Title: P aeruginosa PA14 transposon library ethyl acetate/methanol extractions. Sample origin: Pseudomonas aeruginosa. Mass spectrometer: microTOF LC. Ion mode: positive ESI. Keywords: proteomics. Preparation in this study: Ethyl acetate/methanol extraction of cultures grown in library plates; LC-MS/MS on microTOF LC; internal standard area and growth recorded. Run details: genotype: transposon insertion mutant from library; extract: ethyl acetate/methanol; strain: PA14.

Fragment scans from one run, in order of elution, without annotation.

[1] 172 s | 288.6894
mz: 70.0648, 95.0610, 110.0718, 111.0753, 116.0705, 155.0979, 178.1353, 179.1373, 183.1469, 223.1583, 224.1589, 234.1227, 251.1544
Abund: 19, 11, 100, 7, 17, 5, 67, 17, 7, 71, 14, 8, 16

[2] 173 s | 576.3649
mz: 110.0736, 116.0731, 178.1353, 183.1523, 184.1530, 211.1454, 212.1451, 223.1577, 224.1552, 229.1570, 234.1230, 251.1527, 326.2105, 439.2919
Abund: 13, 8, 17, 43, 10, 88, 9, 100, 11, 19, 9, 61, 30, 9

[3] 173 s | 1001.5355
mz: 155.0836, 183.1480, 230.1168, 245.1207, 252.1321, 261.1262, 262.1286, 337.2258, 338.2274, 365.2190, 408.1904, 512.2800, 594.3262, 595.3263
Abund: 38, 30, 49, 16, 61, 44, 17, 100, 18, 62, 31, 18, 66, 25

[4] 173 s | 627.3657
mz: 155.0818, 183.1505, 217.1342, 229.1564, 230.1569, 240.1681, 245.1365, 286.1807, 365.2119, 383.2283, 384.2341, 485.2726, 512.2858, 530.3005
Abund: 30, 25, 28, 48, 11, 8, 15, 16, 8, 100, 19, 8, 10, 8

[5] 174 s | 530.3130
mz: 127.0886, 155.0834, 229.1579, 230.1603, 284.1415
Abund: 20, 29, 100, 9, 6

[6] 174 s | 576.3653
mz: 110.0732, 178.1348, 183.1507, 211.1453, 212.1499, 223.1552, 224.1584, 229.1571, 230.1631, 251.1540, 252.1492, 326.2095, 327.2115, 439.2891
Abund: 37, 20, 57, 73, 11, 100, 15, 20, 8, 65, 18, 56, 8, 9

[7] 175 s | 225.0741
mz: 179.0611, 180.0640, 181.0779, 197.0719, 207.0570, 208.0609
Abund: 100, 9, 6, 9, 26, 4

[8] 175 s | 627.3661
mz: 155.0856, 183.1528, 217.1367, 229.1566, 230.1638, 245.1309, 246.1335, 263.1390, 270.1425, 286.1798, 337.2242, 365.2174, 383.2333, 384.2390
Abund: 26, 40, 28, 83, 15, 19, 26, 16, 18, 44, 28, 23, 100, 22

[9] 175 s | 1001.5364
mz: 155.0822, 183.1475, 230.1169, 231.1165, 233.1236, 240.1713, 245.1202, 252.1360, 337.2268, 338.2266, 365.2112, 484.2895, 594.3259, 595.3242
Abund: 24, 18, 90, 19, 23, 27, 22, 20, 100, 37, 52, 19, 78, 23

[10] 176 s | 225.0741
mz: 152.0489, 179.0613, 180.0636, 197.0755, 207.0569, 208.0595, 225.0702
Abund: 9, 100, 12, 5, 36, 8, 11

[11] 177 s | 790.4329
mz: 136.0772, 155.0819, 229.1556, 233.1262, 261.1217, 271.1605, 286.1797, 383.2325, 384.2336, 390.1784, 408.1922, 530.3011, 531.2922, 562.2561
Abund: 11, 21, 70, 21, 34, 11, 33, 100, 26, 13, 18, 23, 18, 11

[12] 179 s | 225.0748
mz: 152.0485, 179.0610, 180.0650, 181.0764, 197.0687, 207.0588, 208.0575
Abund: 6, 100, 13, 7, 6, 29, 7

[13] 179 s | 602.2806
mz: 116.0738, 167.0785, 195.0792, 215.0848, 217.1340, 218.1321, 229.1542, 245.1277, 255.1661, 257.0992, 263.1349, 340.1285, 360.1915, 377.0877
Abund: 9, 17, 9, 15, 100, 17, 9, 59, 7, 9, 18, 23, 12, 8

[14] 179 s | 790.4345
mz: 136.0745, 155.0823, 229.1557, 230.1639, 233.1309, 245.1328, 261.1246, 286.1757, 383.2304, 384.2343, 408.1858, 505.2390, 530.2962, 562.2637
Abund: 11, 15, 40, 6, 19, 11, 19, 29, 100, 21, 10, 7, 11, 8

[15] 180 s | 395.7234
mz: 70.0642, 120.0843, 127.0888, 136.0779, 155.0839, 217.1367, 229.1542, 230.1629, 233.1271, 245.1309, 261.1214, 273.1269, 290.1539, 302.1498
Abund: 27, 46, 41, 73, 27, 100, 49, 26, 85, 68, 44, 21, 31, 22

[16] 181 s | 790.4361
mz: 120.0819, 136.0775, 155.0823, 217.1344, 229.1555, 230.1595, 233.1282, 245.1277, 261.1242, 286.1767, 383.2292, 384.2337, 408.1930, 530.3008
Abund: 7, 5, 16, 11, 53, 6, 14, 7, 13, 22, 100, 17, 9, 12

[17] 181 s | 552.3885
mz: 70.0662, 86.0956, 155.1236, 183.1531, 211.1455, 212.1444, 229.1549, 230.1550, 322.1747, 324.2259, 399.6838, 423.6715, 439.2910, 464.1372
Abund: 11, 14, 6, 42, 52, 14, 100, 15, 9, 7, 6, 7, 8, 7

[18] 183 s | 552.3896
mz: 183.1499, 211.1464, 212.1501, 229.1566, 230.1554, 306.2168, 324.2223, 342.2410, 439.2865
Abund: 28, 31, 6, 100, 15, 6, 4, 4, 4

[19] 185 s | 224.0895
mz: 152.0504, 153.0457, 170.0577, 171.0565, 179.0612, 180.0633, 181.0777, 197.0728, 207.0570, 208.0583
Abund: 11, 4, 4, 6, 100, 16, 7, 6, 32, 7

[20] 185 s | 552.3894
mz: 86.0960, 183.1481, 184.1507, 211.1449, 212.1491, 229.1556, 230.1585, 324.2257, 342.2359, 439.2926
Abund: 6, 29, 7, 54, 10, 100, 9, 8, 7, 5

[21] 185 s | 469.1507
mz: 141.0949, 207.0502, 239.1352, 244.1786, 246.0651, 247.0580, 252.1308, 253.1946, 298.0518, 312.1626, 321.9456, 375.1764, 378.1156
Abund: 4, 5, 6, 11, 100, 26, 5, 4, 4, 4, 5, 4, 4

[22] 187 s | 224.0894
mz: 152.0503, 179.0618, 180.0651, 197.0705, 207.0570, 208.0574
Abund: 4, 100, 11, 6, 29, 5

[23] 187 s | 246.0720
mz: 136.0977, 146.0604, 158.0587, 159.0725, 160.0727, 162.0583, 172.0800, 184.0751, 244.1698
Abund: 12, 15, 12, 45, 7, 9, 14, 14, 100

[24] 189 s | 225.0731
mz: 152.0519, 153.0504, 170.0647, 178.0344, 179.0610, 180.0634, 181.0766, 197.0718, 207.0574, 208.0621, 225.0699
Abund: 7, 5, 6, 7, 100, 8, 5, 10, 32, 7, 13

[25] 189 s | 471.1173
mz: 129.1038, 130.0542, 212.0824, 223.1676, 224.1971, 230.1534, 244.1684, 247.0491, 250.1715, 260.1696, 292.9953, 308.1556, 316.1115, 454.2351
Abund: 11, 9, 9, 9, 10, 9, 15, 100, 9, 12, 12, 13, 10, 10

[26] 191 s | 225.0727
mz: 120.0439, 152.0484, 153.0471, 170.0600, 179.0610, 180.0634, 181.0739, 197.0717, 207.0562, 208.0580
Abund: 5, 11, 5, 7, 100, 16, 5, 7, 31, 9

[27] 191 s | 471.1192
mz: 130.0833, 172.0504, 175.1071, 188.1447, 227.1847, 234.1741, 244.1747, 246.0951, 247.0497, 293.2026, 336.2488, 392.1884, 394.1980, 419.1575
Abund: 9, 7, 8, 10, 7, 11, 12, 7, 100, 9, 8, 9, 14, 11

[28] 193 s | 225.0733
mz: 152.0510, 170.0606, 171.0577, 179.0606, 180.0625, 197.0697, 207.0572
Abund: 9, 5, 5, 100, 14, 4, 31

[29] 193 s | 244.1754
mz: 104.0488, 132.0754, 145.0518, 158.0587, 159.0656, 172.0766, 175.0648, 176.0782, 184.0751, 185.0797, 186.0795, 199.1059, 203.0739, 242.1573
Abund: 20, 21, 23, 21, 100, 70, 14, 14, 60, 25, 23, 14, 16, 22

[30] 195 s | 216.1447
mz: 130.0686, 134.1490, 134.9401, 144.0402, 158.0615, 159.0681, 160.0724, 172.0746
Abund: 8, 5, 5, 8, 6, 100, 10, 20

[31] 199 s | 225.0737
mz: 152.0502, 153.0469, 179.0616, 180.0634, 197.0716, 207.0560
Abund: 8, 4, 100, 13, 6, 31

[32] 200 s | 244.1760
mz: 82.0753, 91.0564, 142.0659, 146.0616, 155.1475, 159.0683, 160.0766, 172.0779, 173.0755, 183.1598, 185.0885, 186.0894, 210.1006, 214.0895
Abund: 7, 10, 8, 13, 10, 100, 14, 48, 12, 8, 12, 7, 7, 8

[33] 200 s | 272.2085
mz: 120.0560, 147.0624, 159.0622, 160.0741, 169.0869, 172.0780, 173.0758, 174.0880, 177.0439, 184.0756, 185.0798, 186.0871, 225.2290, 270.1841
Abund: 19, 26, 50, 21, 18, 90, 19, 23, 19, 100, 56, 20, 20, 58

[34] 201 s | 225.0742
mz: 152.0505, 153.0467, 171.0567, 179.0619, 180.0638, 197.0712, 207.0576, 208.0592
Abund: 10, 5, 4, 100, 15, 5, 31, 8

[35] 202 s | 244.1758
mz: 144.0403, 145.0479, 153.0665, 154.0538, 156.0777, 159.0685, 160.0695, 161.0862, 172.0753, 174.0543, 175.0649, 184.0666, 186.1044, 242.1413
Abund: 12, 10, 17, 10, 12, 100, 24, 11, 71, 12, 11, 11, 8, 10

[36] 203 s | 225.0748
mz: 152.0505, 171.0564, 179.0625, 180.0639, 197.0723, 207.0563, 208.0591
Abund: 12, 4, 100, 15, 6, 35, 6

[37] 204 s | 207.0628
mz: 102.0341, 105.0590, 152.0477, 153.0464, 170.0601, 172.0586, 179.0620, 180.0630, 197.0704
Abund: 6, 6, 12, 8, 9, 4, 100, 15, 18

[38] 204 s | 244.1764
mz: 130.0686, 144.0402, 158.0622, 159.0689, 160.0803, 161.0861, 162.0989, 172.0780, 175.0611, 183.0647, 184.0751, 186.0844, 211.0067, 242.1544
Abund: 10, 10, 12, 100, 10, 9, 10, 23, 15, 11, 15, 9, 14, 17

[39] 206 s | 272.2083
mz: 159.0653, 160.0715, 168.0854, 169.0867, 172.0753, 173.0839, 174.0878, 175.0621, 183.0647, 184.0764, 185.0794, 240.1418, 249.1037, 270.1852
Abund: 69, 11, 10, 16, 30, 11, 8, 13, 10, 100, 30, 9, 9, 94

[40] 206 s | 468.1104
mz: 169.0950, 177.1286, 179.0595, 203.1465, 239.2044, 242.1424, 244.1639, 245.1402, 247.0494, 250.1007, 266.0626, 291.1867, 299.0595, 337.2558
Abund: 12, 9, 10, 10, 10, 11, 26, 11, 100, 14, 12, 10, 10, 18

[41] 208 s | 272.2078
mz: 145.0561, 146.0513, 158.0505, 159.0668, 160.0674, 168.0832, 172.0756, 175.0606, 184.0760, 185.0833, 186.0872, 198.0907, 199.0967, 270.1864
Abund: 13, 15, 11, 72, 21, 19, 51, 24, 100, 57, 23, 25, 11, 87

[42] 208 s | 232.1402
mz: 146.0579, 147.0698, 148.0764, 159.0698, 166.9302, 175.0620, 176.0611, 177.0605, 187.0879, 218.1584, 230.0658, 230.1579
Abund: 14, 24, 11, 6, 7, 100, 14, 6, 6, 7, 9, 12

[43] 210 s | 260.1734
mz: 146.0564, 147.0672, 158.0610, 159.0667, 161.0455, 162.0543, 172.0762, 175.0643, 176.0681, 186.0596, 187.0653, 188.0690, 189.0722, 200.1143
Abund: 14, 18, 9, 27, 6, 20, 6, 100, 20, 11, 5, 19, 7, 6

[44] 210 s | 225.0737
mz: 152.0465, 159.0618, 166.1817, 171.0649, 177.0944, 179.0602, 180.0652, 184.0749, 185.0842, 197.0655, 207.0558, 208.0561
Abund: 9, 7, 9, 7, 7, 100, 18, 5, 5, 5, 34, 14

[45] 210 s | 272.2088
mz: 158.0585, 159.0055, 159.0663, 160.0713, 161.0859, 168.0801, 172.0752, 173.0799, 175.0702, 184.0777, 185.0850, 188.0656, 198.0907, 270.1869
Abund: 15, 8, 63, 13, 10, 23, 69, 18, 9, 58, 34, 13, 15, 100

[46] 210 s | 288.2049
mz: 159.0670, 160.0626, 172.0824, 173.0799, 174.0595, 184.0802, 186.0565, 198.0928, 201.0712, 226.1254, 270.1888, 271.1851, 284.1808, 286.1856
Abund: 32, 9, 15, 19, 12, 9, 13, 18, 9, 12, 100, 31, 9, 19

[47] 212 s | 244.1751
mz: 156.0775, 158.0666, 159.0685, 160.0709, 167.0786, 168.0770, 172.0770, 173.0886, 184.0800, 185.0804, 212.1107, 213.0671, 242.1550, 244.1716
Abund: 4, 4, 55, 9, 4, 4, 27, 5, 23, 6, 6, 4, 17, 100

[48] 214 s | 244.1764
mz: 120.0451, 130.0663, 146.0574, 147.0698, 159.0679, 160.0733, 162.0500, 172.0778, 173.0777, 175.0646, 184.0756, 185.0806, 186.0625, 242.1543
Abund: 6, 10, 8, 6, 100, 16, 6, 44, 13, 7, 18, 17, 9, 18

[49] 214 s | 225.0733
mz: 123.0846, 153.0458, 174.0372, 178.0330, 179.0604, 180.0657, 197.0693, 198.0727, 206.0328, 207.0584, 208.0628
Abund: 4, 8, 6, 7, 100, 24, 18, 9, 5, 44, 6

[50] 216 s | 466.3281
mz: 107.0874, 119.0891, 145.0978, 158.0811, 201.1621, 213.1660, 223.1483, 227.1545, 241.1546, 319.2464, 320.2451, 337.2543, 355.2695, 412.2853
Abund: 18, 22, 20, 45, 30, 33, 24, 60, 30, 55, 47, 79, 29, 100

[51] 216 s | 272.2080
mz: 101.0219, 120.0419, 159.0692, 160.0747, 161.0861, 162.0502, 172.0798, 173.0788, 184.0772, 185.0811, 186.0878, 198.0966, 226.2535, 270.1862
Abund: 8, 7, 91, 11, 6, 6, 26, 13, 73, 29, 14, 12, 9, 100

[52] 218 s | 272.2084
mz: 119.0730, 130.0685, 159.0688, 160.0713, 161.0764, 168.0824, 172.0758, 175.0619, 184.0775, 185.0823, 186.0896, 198.0891, 199.0966, 270.1862
Abund: 6, 10, 82, 9, 8, 7, 56, 22, 54, 46, 17, 15, 14, 100

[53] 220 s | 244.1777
mz: 130.0619, 159.0700, 160.0714, 172.0767, 173.0817, 175.0670, 184.0756, 242.1530
Abund: 6, 100, 14, 21, 6, 5, 19, 11

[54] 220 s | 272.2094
mz: 145.0580, 147.0621, 159.0678, 160.0739, 168.0825, 169.0865, 172.0780, 173.0803, 175.0606, 184.0767, 185.0841, 186.0899, 198.0944, 270.1870
Abund: 5, 5, 83, 8, 8, 8, 35, 6, 9, 100, 42, 16, 6, 82

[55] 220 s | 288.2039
mz: 94.0608, 159.0702, 160.0716, 172.0723, 175.0723, 183.0731, 184.0778, 198.0906, 202.0847, 247.1456, 270.1858, 271.1896, 272.1939, 286.1797
Abund: 12, 71, 15, 22, 14, 26, 11, 61, 14, 13, 100, 19, 13, 45

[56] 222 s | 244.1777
mz: 158.0621, 159.0693, 160.0709, 172.0773, 173.0820, 184.0739, 185.0841, 186.0897, 242.1569
Abund: 6, 100, 9, 36, 11, 9, 6, 4, 7

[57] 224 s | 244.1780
mz: 130.0643, 158.0588, 159.0687, 160.0719, 172.0777, 173.0824, 184.0779, 185.0792, 242.1545
Abund: 4, 4, 100, 14, 36, 8, 9, 6, 9

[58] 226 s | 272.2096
mz: 158.0611, 159.0687, 169.0826, 172.0756, 173.0818, 174.0838, 175.0665, 183.0645, 184.0771, 185.0829, 186.0907, 187.0850, 198.0939, 270.1849
Abund: 6, 88, 4, 63, 7, 7, 11, 4, 64, 33, 14, 7, 11, 100

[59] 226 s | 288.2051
mz: 159.0685, 160.0753, 163.0577, 172.0731, 175.0607, 184.0753, 185.0794, 186.0833, 198.0917, 199.0994, 202.0909, 270.1869, 271.1912, 286.1793
Abund: 48, 10, 9, 23, 29, 23, 10, 13, 27, 12, 10, 100, 18, 33

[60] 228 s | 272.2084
mz: 159.0684, 160.0797, 168.0816, 172.0772, 173.0811, 175.0622, 184.0757, 185.0825, 186.0884, 187.0967, 188.0682, 199.0958, 212.1006, 270.1882
Abund: 100, 5, 11, 60, 14, 8, 57, 42, 10, 5, 5, 5, 5, 96

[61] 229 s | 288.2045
mz: 158.0566, 159.0694, 160.0750, 172.0755, 175.0649, 184.0733, 185.0834, 188.0750, 198.0901, 270.1872, 271.1866, 272.1891, 286.1850
Abund: 5, 42, 7, 14, 5, 15, 5, 4, 12, 100, 19, 6, 16

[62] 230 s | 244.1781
mz: 147.0688, 158.0617, 159.0683, 160.0726, 168.0831, 172.0769, 173.0834, 175.0639, 184.0760, 185.0843, 186.0871, 242.1525
Abund: 4, 4, 100, 13, 4, 44, 11, 17, 18, 6, 5, 20

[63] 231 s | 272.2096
mz: 146.0609, 158.0644, 159.0677, 160.0737, 168.0812, 172.0761, 173.0842, 178.0458, 184.0773, 185.0807, 186.0911, 188.0766, 198.1013, 270.1860
Abund: 5, 8, 100, 23, 9, 39, 12, 5, 67, 37, 16, 6, 5, 83

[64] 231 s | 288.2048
mz: 130.0625, 146.0598, 159.0696, 172.0793, 175.0648, 184.0743, 185.0882, 186.0661, 198.0928, 226.1226, 240.1334, 270.1875, 271.1910, 286.1782
Abund: 8, 10, 54, 14, 20, 22, 9, 7, 24, 7, 11, 100, 22, 28

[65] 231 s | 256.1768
mz: 159.0665, 160.0765, 162.0559, 172.0751, 174.0508, 175.0613, 183.0698, 184.0749, 185.0786, 186.0577, 188.0720, 198.0927, 199.1058, 212.1054
Abund: 72, 17, 25, 80, 18, 37, 33, 100, 17, 54, 24, 66, 17, 19

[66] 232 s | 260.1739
mz: 146.0589, 147.0689, 158.0619, 159.0678, 160.0750, 162.0551, 172.0763, 175.0629, 176.0671, 186.0845, 188.0712, 198.0894
Abund: 9, 14, 6, 27, 4, 6, 8, 100, 17, 8, 20, 8

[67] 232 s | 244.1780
mz: 130.0674, 159.0689, 160.0753, 168.0831, 172.0759, 173.0843, 184.0775, 185.0836, 186.0859, 242.1527
Abund: 5, 100, 10, 7, 33, 11, 38, 18, 7, 27

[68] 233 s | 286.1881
mz: 158.0586, 159.0665, 160.0764, 162.0573, 172.0739, 174.0572, 175.0611, 183.0704, 184.0750, 186.0554, 188.0625, 198.0902, 244.1726, 270.1856
Abund: 58, 91, 31, 48, 99, 52, 76, 52, 76, 56, 40, 36, 36, 100

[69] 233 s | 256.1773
mz: 146.0609, 158.0577, 159.0682, 160.0711, 162.0558, 172.0748, 173.0853, 174.0533, 175.0635, 176.0697, 183.0688, 184.0806, 186.0558, 198.0929
Abund: 14, 18, 39, 12, 13, 29, 14, 15, 20, 13, 30, 15, 30, 100

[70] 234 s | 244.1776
mz: 158.0600, 159.0692, 160.0718, 172.0764, 173.0835, 184.0766, 185.0811, 242.1538
Abund: 4, 100, 9, 33, 5, 12, 6, 5

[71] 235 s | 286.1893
mz: 146.0588, 159.0682, 172.0796, 173.0881, 175.0649, 176.0645, 177.0519, 184.0787, 185.0793, 186.0604, 188.0660, 198.0923, 228.1169, 284.1991
Abund: 44, 42, 39, 23, 100, 33, 24, 61, 35, 41, 51, 63, 23, 61

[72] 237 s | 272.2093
mz: 130.0634, 146.0576, 158.0675, 159.0688, 160.0760, 168.0802, 172.0766, 173.0817, 175.0604, 184.0756, 185.0819, 186.0895, 200.1068, 270.1872
Abund: 6, 10, 5, 100, 11, 11, 54, 11, 5, 76, 35, 13, 4, 93

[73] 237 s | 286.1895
mz: 158.0606, 159.0710, 160.0793, 162.0499, 175.0631, 176.0780, 183.0673, 184.0759, 185.0880, 188.0771, 198.0936, 212.1004, 270.1848, 284.1965
Abund: 25, 31, 41, 30, 74, 30, 21, 69, 26, 42, 100, 22, 41, 50

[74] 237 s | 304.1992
mz: 130.0714, 146.0612, 147.0620, 159.0680, 175.0622, 176.0669, 184.0770, 198.0919, 199.0966, 212.1097, 221.0866, 286.1813, 287.1874, 288.1846
Abund: 12, 15, 9, 9, 15, 11, 16, 8, 9, 13, 10, 100, 17, 12

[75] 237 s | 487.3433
mz: 120.0417, 235.1597, 244.1710, 245.1709, 251.0891, 260.1691, 487.3379
Abund: 8, 6, 100, 29, 7, 33, 5

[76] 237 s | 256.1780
mz: 134.0603, 136.0826, 146.0589, 147.0620, 159.0689, 160.0682, 172.0774, 175.0614, 176.0611, 184.0740, 186.0569, 187.0617, 188.0695, 197.0692
Abund: 12, 11, 33, 38, 83, 11, 46, 63, 15, 35, 100, 13, 13, 17

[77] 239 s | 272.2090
mz: 158.0598, 159.0694, 160.0748, 172.0768, 173.0824, 175.0628, 184.0764, 185.0835, 186.0942, 198.0906, 200.1092, 270.1861
Abund: 5, 64, 12, 32, 7, 7, 62, 39, 11, 5, 5, 100

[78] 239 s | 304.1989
mz: 146.0623, 158.0587, 159.0683, 174.0542, 175.0644, 183.0647, 184.0837, 186.0572, 187.0933, 188.0746, 198.0920, 284.2134, 286.1826, 287.1815
Abund: 13, 8, 18, 14, 31, 8, 9, 9, 8, 12, 18, 12, 100, 31

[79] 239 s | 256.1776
mz: 118.0599, 130.0634, 146.0605, 147.0693, 159.0669, 172.0785, 174.0566, 175.0636, 184.0795, 185.0858, 186.0607, 188.0715, 189.0812, 200.0764
Abund: 17, 27, 34, 24, 91, 56, 23, 100, 35, 17, 86, 26, 18, 30

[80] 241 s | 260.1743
mz: 146.0615, 147.0690, 158.0602, 159.0695, 160.0733, 162.0567, 172.0761, 173.0832, 175.0644, 176.0676, 186.0912, 188.0716, 189.0757, 258.1840
Abund: 18, 24, 17, 100, 11, 24, 22, 6, 98, 15, 33, 20, 8, 12

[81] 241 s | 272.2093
mz: 159.0701, 160.0730, 168.0822, 172.0773, 173.0843, 175.0647, 184.0781, 185.0835, 186.0902, 198.0944, 270.1876
Abund: 89, 15, 5, 45, 10, 8, 55, 39, 17, 8, 100

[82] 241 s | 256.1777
mz: 109.0619, 146.0601, 159.0696, 172.0793, 173.0884, 174.0709, 175.0651, 176.0697, 184.0786, 185.0781, 186.0573, 188.0727, 189.0811, 199.0968
Abund: 13, 57, 83, 30, 11, 11, 59, 33, 43, 32, 100, 13, 11, 11

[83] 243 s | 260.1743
mz: 146.0617, 147.0685, 158.0630, 159.0694, 160.0735, 162.0562, 172.0760, 175.0634, 176.0678, 186.0889, 188.0714, 189.0783, 258.1819
Abund: 13, 17, 5, 58, 6, 14, 18, 100, 14, 16, 15, 4, 11

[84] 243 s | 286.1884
mz: 158.0650, 159.0677, 160.0763, 172.0786, 173.0800, 174.0567, 175.0621, 184.0754, 186.0634, 187.0967, 188.0689, 198.0917, 212.1098, 284.2010
Abund: 18, 56, 19, 43, 17, 33, 53, 100, 28, 19, 36, 38, 20, 27

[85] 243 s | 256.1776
mz: 130.0740, 146.0612, 158.0666, 159.0681, 172.0737, 173.0870, 174.0528, 175.0650, 184.0751, 185.0818, 186.0577, 187.0600, 188.0737, 198.0907
Abund: 18, 17, 24, 100, 33, 22, 9, 53, 23, 49, 82, 12, 13, 18

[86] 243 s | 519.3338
mz: 258.1798, 260.1657, 261.1759, 262.1674, 287.1651
Abund: 10, 100, 24, 6, 4

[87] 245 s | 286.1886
mz: 143.0702, 145.0511, 146.0567, 158.0606, 159.0705, 160.0737, 175.0628, 183.0697, 184.0775, 186.0637, 188.0692, 198.0927, 240.1416, 284.2060
Abund: 11, 12, 13, 22, 69, 20, 100, 23, 40, 21, 43, 26, 12, 15

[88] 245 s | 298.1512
mz: 105.0589, 146.0648, 156.0775, 159.0681, 160.0712, 172.0766, 188.0744, 198.1235, 201.1164, 202.1029, 228.0786, 255.1863, 270.8349, 282.1859
Abund: 18, 18, 24, 100, 28, 98, 21, 32, 29, 28, 16, 27, 21, 21

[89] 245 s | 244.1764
mz: 147.0699, 154.0694, 158.0666, 159.0676, 170.0743, 172.0716, 186.0626, 233.1506, 242.1410
Abund: 53, 27, 46, 100, 27, 70, 39, 39, 50

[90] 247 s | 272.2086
mz: 159.0686, 160.0724, 168.0820, 172.0769, 173.0820, 175.0644, 184.0765, 185.0813, 186.0894, 198.0921, 270.1868
Abund: 100, 16, 7, 54, 9, 8, 87, 43, 14, 11, 100

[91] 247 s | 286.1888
mz: 146.0590, 158.0620, 159.0687, 172.0767, 174.0540, 175.0640, 183.0681, 184.0759, 186.0606, 198.0929, 199.0967, 212.1098, 226.1266, 284.2035
Abund: 24, 43, 54, 32, 23, 100, 21, 71, 30, 62, 26, 14, 19, 25
